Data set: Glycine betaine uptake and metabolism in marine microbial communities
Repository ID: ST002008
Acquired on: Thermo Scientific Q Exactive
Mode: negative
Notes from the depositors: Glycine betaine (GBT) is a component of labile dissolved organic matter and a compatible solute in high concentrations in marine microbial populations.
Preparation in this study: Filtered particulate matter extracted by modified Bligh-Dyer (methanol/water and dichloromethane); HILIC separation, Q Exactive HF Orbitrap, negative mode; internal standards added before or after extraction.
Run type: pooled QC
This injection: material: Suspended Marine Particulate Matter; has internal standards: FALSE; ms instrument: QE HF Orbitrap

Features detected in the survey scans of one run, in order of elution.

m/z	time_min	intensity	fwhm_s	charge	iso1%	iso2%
105.0447	21.36	6.8e5	24	-	-	-
173.0826	21.36	1.9e5	41	-	-	-
88.0029	21.36	1.7e5	5	-	-	-
183.0669	21.36	1.6e5	10	-	-	-
119.0605	21.36	1.4e5	8	-	-	-
174.0779	21.36	1.4e5	9	-	-	-
210.0784	21.36	1.4e5	13	-	-	-
216.0889	21.37	2.4e5	13	-	-	-
184.0623	21.37	2.0e5	15	-	-	-
135.0191	21.37	1.1e5	7	-	-	-
112.0393	21.39	1.4e5	10	-	-	-
185.0827	21.39	1.4e5	12	-	-	-
272.9245	21.39	1.1e5	6	-	-	-
120.0557	21.40	7.7e5	8	-	-	-
107.0434	21.40	5.1e5	16	-	-	-
96.0556	21.40	2.1e5	33	-	-	-
161.0825	21.40	1.9e5	29	-	-	-
72.9920	21.40	1.5e5	17	-	-	-
133.0510	21.42	5.6e5	17	-	-	-
165.0187	21.42	1.0e5	7	-	-	-
100.9845	21.44	4.1e5	100	-	-	-
346.8776	21.44	1.3e5	6	-	-	-
157.0115	21.44	1.3e5	8	-	-	-
156.0560	21.44	1.1e5	10	-	-	-
200.0574	21.45	1.3e5	19	-	-	-
61.0272	21.48	2.9e5	11	-	-	-
227.9593	21.48	2.1e5	25	-	-	-
112.9846	21.48	1.6e5	24	-	-	-
232.0841	21.54	1.3e5	9	-	-	-
140.0456	21.56	5.9e5	5	-	-	-
139.0504	21.56	5.7e5	5	-	-	-
117.0197	21.56	5.5e5	5	-	-	-
149.0460	21.56	5.5e5	5	-	-	-
146.0352	21.56	5.4e5	6	-	-	-
166.0615	21.56	5.4e5	5	-	-	-
116.0244	21.56	5.1e5	6	-	-	-
161.0462	21.56	4.9e5	5	-	-	-
89.0134	21.56	4.7e5	6	-	-	-
191.0571	21.56	4.7e5	5	-	-	-
149.0348	21.56	4.6e5	5	-	-	-
133.0398	21.56	4.5e5	5	-	-	-
162.0302	21.56	4.5e5	5	-	-	-
127.0503	21.56	4.5e5	5	-	-	-
118.0036	21.56	4.4e5	4	-	-	-
178.0617	21.56	4.4e5	5	-	-	-
179.0569	21.56	4.3e5	6	-	-	-
155.0455	21.56	4.2e5	5	-	-	-
132.0194	21.56	4.1e5	5	-	-	-
176.0460	21.56	4.1e5	5	-	-	-
151.0505	21.56	3.9e5	5	-	-	-
147.0304	21.56	3.9e5	5	-	-	-
182.0566	21.56	3.8e5	5	-	-	-
165.0411	21.56	3.8e5	5	-	-	-
173.0463	21.56	3.8e5	5	-	-	-
159.0305	21.56	3.6e5	5	-	-	-
177.0413	21.56	3.6e5	5	-	-	-
137.0459	21.56	3.5e5	4	-	-	-
205.0729	21.56	3.4e5	5	-	-	-
160.0509	21.56	3.4e5	5	-	-	-
137.9397	21.56	3.1e5	4	-	-	-
193.0728	21.56	3.1e5	4	-	-	-
194.0567	21.56	3.0e5	5	-	-	-
154.0614	21.56	3.0e5	5	-	-	-
189.0413	21.56	2.8e5	5	-	-	-
207.0522	21.56	2.7e5	5	-	-	-
203.0572	21.56	2.6e5	5	-	-	-
123.0301	21.56	2.6e5	5	-	-	-
151.0617	21.56	2.4e5	5	-	-	-
167.0568	21.56	2.3e5	5	-	-	-
158.0353	21.56	2.2e5	4	-	-	-
144.0195	21.56	2.2e5	5	-	-	-
109.9409	21.56	2.2e5	4	-	-	-
221.0680	21.56	2.1e5	5	-	-	-
190.0618	21.56	2.0e5	4	-	-	-
135.0555	21.56	2.0e5	38	-	-	-
148.0144	21.56	2.0e5	5	-	-	-
206.0681	21.56	1.9e5	4	-	-	-
85.0396	21.56	1.9e5	5	-	-	-
112.0506	21.56	1.8e5	4	-	-	-
175.0256	21.56	1.8e5	4	-	-	-
237.0630	21.56	1.8e5	5	-	-	-
174.0304	21.56	1.8e5	5	-	-	-
141.0198	21.56	1.7e5	4	-	-	-
188.0574	21.56	1.7e5	15	-	-	-
176.0573	21.56	1.7e5	7	-	-	-
169.0612	21.56	1.7e5	4	-	-	-
218.0682	21.56	1.7e5	4	-	-	-
209.0677	21.56	1.6e5	5	-	-	-
92.0131	21.56	1.6e5	4	-	-	-
121.0145	21.56	1.5e5	4	-	-	-
145.0148	21.56	1.5e5	4	-	-	-
219.0522	21.56	1.5e5	5	-	-	-
223.0835	21.56	1.5e5	6	-	-	-
225.0629	21.56	1.5e5	5	-	-	-
163.0507	21.56	1.5e5	4	-	-	-
248.0794	21.56	1.4e5	5	-	-	-
196.0725	21.56	1.4e5	5	-	-	-
188.0461	21.56	1.4e5	4	-	-	-
99.0270	21.56	1.3e5	4	-	-	-
133.0146	21.56	1.3e5	5	-	-	-
208.0725	21.56	1.3e5	5	-	-	-
135.0667	21.56	1.3e5	6	-	-	-
184.0723	21.56	1.3e5	4	-	-	-
168.0772	21.56	1.2e5	5	-	-	-
108.0444	21.56	1.2e5	5	-	-	-
174.0415	21.56	1.2e5	5	-	-	-
201.0416	21.56	1.2e5	5	-	-	-
207.0884	21.56	1.1e5	5	-	-	-
197.0678	21.56	1.1e5	5	-	-	-
157.0611	21.56	1.1e5	4	-	-	-
224.0675	21.56	1.1e5	4	-	-	-
246.0634	21.56	1.1e5	4	-	-	-
219.0886	21.56	1.1e5	4	-	-	-
185.0564	21.56	1.1e5	4	-	-	-
160.0622	21.56	1.0e5	5	-	-	-
205.0364	21.56	9.8e4	5	-	-	-
153.0661	21.56	9.7e4	5	-	-	-
223.0473	21.56	9.5e4	5	-	-	-
211.0471	21.56	9.3e4	5	-	-	-
192.0775	21.56	9.1e4	5	-	-	-
190.0254	21.56	8.7e4	5	-	-	-
201.0519	21.56	8.0e4	4	-	-	-
234.0633	21.56	7.8e4	5	-	-	-
74.0127	21.57	1.9e5	5	-	-	-
233.0681	21.57	1.4e5	5	-	-	-
195.0408	21.57	1.1e5	4	-	-	-
